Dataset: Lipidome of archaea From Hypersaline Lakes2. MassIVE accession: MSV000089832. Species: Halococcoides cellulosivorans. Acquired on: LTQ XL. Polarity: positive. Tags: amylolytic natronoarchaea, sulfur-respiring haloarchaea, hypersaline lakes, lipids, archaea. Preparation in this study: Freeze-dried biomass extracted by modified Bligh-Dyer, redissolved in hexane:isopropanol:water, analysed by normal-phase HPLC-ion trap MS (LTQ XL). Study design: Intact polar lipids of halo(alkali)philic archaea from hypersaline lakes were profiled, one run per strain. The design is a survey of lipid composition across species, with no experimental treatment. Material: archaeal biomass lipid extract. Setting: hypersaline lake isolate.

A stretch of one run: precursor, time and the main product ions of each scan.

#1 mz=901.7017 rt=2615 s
m/z = 249.045,869.698,870.813,883.722,884.663
int = 231,465,172,999,399

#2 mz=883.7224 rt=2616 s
m/z = 216.991,231.057,249.078,337.398,435.400,449.348,529.321,530.467,585.407,586.451,603.396
int = 47,196,999,303,96,96,858,121,601,152,264

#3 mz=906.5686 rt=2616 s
m/z = 249.036,341.065,363.032,614.440,615.139,635.363,871.645,872.665,885.641,886.646,887.554,888.567,903.869
int = 106,329,51,61,150,111,396,178,999,387,100,51,52

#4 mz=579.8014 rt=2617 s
m/z = 341.873,364.039,459.086,570.993,571.644
int = 40,43,208,999,466

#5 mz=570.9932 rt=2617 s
m/z = 133.152,221.171,229.807,251.774,313.353,319.845,341.888,357.255,363.935,450.298,450.965,459.017,527.223,548.980
int = 133,234,196,180,140,158,369,135,247,195,134,999,284,281

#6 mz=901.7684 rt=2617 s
m/z = 249.091,869.748,870.783,883.594,884.644
int = 224,450,188,999,419

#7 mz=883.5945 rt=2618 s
m/z = 217.031,231.023,249.093,449.502,491.479,529.343,530.244,585.495,586.531,603.293,653.521
int = 53,161,999,68,41,681,90,559,72,213,41

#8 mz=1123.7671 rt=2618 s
m/z = 309.357,313.250,397.342,441.220,617.432,661.508,749.470,750.429,753.648,899.693,901.607,1017.529,1035.730,1079.761
int = 415,451,426,407,470,458,519,390,393,999,374,422,435,401

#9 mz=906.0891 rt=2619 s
m/z = 249.143,341.110,363.193,635.398,871.680,872.726,885.688,886.696,887.620
int = 129,109,50,106,430,75,999,229,77

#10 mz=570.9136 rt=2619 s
m/z = 133.157,177.143,221.135,229.737,251.749,265.186,273.760,319.781,341.900,357.237,363.792,450.530,458.992,549.175
int = 156,139,193,168,247,157,142,192,272,159,194,384,999,155

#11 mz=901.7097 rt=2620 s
m/z = 249.027,869.705,870.656,883.596,884.638
int = 212,429,162,999,400

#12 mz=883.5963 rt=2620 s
m/z = 217.094,231.106,249.003,435.449,449.511,529.420,530.451,571.470,585.444,586.491,603.410
int = 57,184,999,54,87,818,96,72,541,133,208

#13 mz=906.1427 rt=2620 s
m/z = 249.158,341.173,363.132,635.463,871.089,871.704,872.638,885.620,886.693,887.792
int = 138,75,46,115,58,392,124,999,252,43

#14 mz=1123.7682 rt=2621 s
m/z = 265.330,353.284,357.236,397.169,441.447,485.455,573.495,617.668,621.351,661.435,899.665,900.686,1035.913,1103.885
int = 456,622,810,454,699,759,772,479,554,583,726,405,999,538

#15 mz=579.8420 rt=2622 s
m/z = 385.891,459.139,570.979,571.632
int = 50,175,999,436

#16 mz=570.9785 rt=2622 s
m/z = 177.190,221.235,243.262,251.737,273.791,313.288,319.985,341.872,357.249,363.988,385.687,450.488,459.015,548.882
int = 105,175,100,211,176,120,121,306,128,177,114,324,999,148

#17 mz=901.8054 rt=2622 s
m/z = 249.168,869.750,870.788,883.688,884.631
int = 222,466,191,999,378

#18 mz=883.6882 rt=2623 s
m/z = 217.086,231.134,249.057,338.408,357.365,435.417,449.392,529.404,530.414,585.490,586.603,603.462,604.494,653.649
int = 56,168,999,52,96,58,88,762,109,545,66,206,61,50

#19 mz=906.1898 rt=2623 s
m/z = 249.137,341.211,363.088,635.325,871.722,872.659,885.701,886.709,887.611
int = 158,90,86,186,410,65,999,259,53

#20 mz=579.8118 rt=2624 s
m/z = 342.030,385.992,459.089,561.282,562.340,570.948,571.617
int = 45,56,239,45,55,999,668

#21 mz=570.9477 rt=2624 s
m/z = 177.187,221.249,265.265,273.808,313.265,319.952,341.768,363.763,386.021,450.416,458.805,459.483,527.030,548.877
int = 209,260,175,251,245,263,339,271,161,493,999,414,221,174

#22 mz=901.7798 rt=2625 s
m/z = 249.018,869.698,870.680,883.588,884.708
int = 205,451,195,999,419

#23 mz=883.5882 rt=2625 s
m/z = 217.111,231.099,249.028,337.375,435.451,449.447,529.406,530.509,571.564,585.356,586.432,603.476,604.541,851.558
int = 58,148,999,325,51,133,878,128,64,626,114,248,47,44

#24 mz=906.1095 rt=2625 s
m/z = 249.132,341.110,363.183,635.363,871.678,872.772,885.686,886.720,887.762
int = 112,117,119,208,429,105,999,262,132

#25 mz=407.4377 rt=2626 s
m/z = 361.414,362.321,388.234,389.195,390.347
int = 999,139,50,72,45

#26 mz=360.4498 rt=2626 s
m/z = 212.222,301.923,343.151
int = 545,400,999

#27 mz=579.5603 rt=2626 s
m/z = 341.945,385.762,459.074,527.121,561.322,562.590,570.954,571.657
int = 45,47,231,47,50,44,999,408

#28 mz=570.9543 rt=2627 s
m/z = 177.198,207.772,221.257,251.780,295.913,313.308,319.759,341.897,357.219,363.891,385.711,450.534,459.028,527.122
int = 190,123,332,296,150,188,140,401,201,224,116,405,999,175

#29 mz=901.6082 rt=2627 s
m/z = 249.121,869.728,870.771,883.585,884.707
int = 217,451,161,999,398

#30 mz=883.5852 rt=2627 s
m/z = 217.156,231.065,249.103,357.305,435.349,449.527,529.222,530.383,571.535,585.454,586.423,603.460,653.600
int = 91,173,999,52,47,76,726,117,68,543,77,287,73
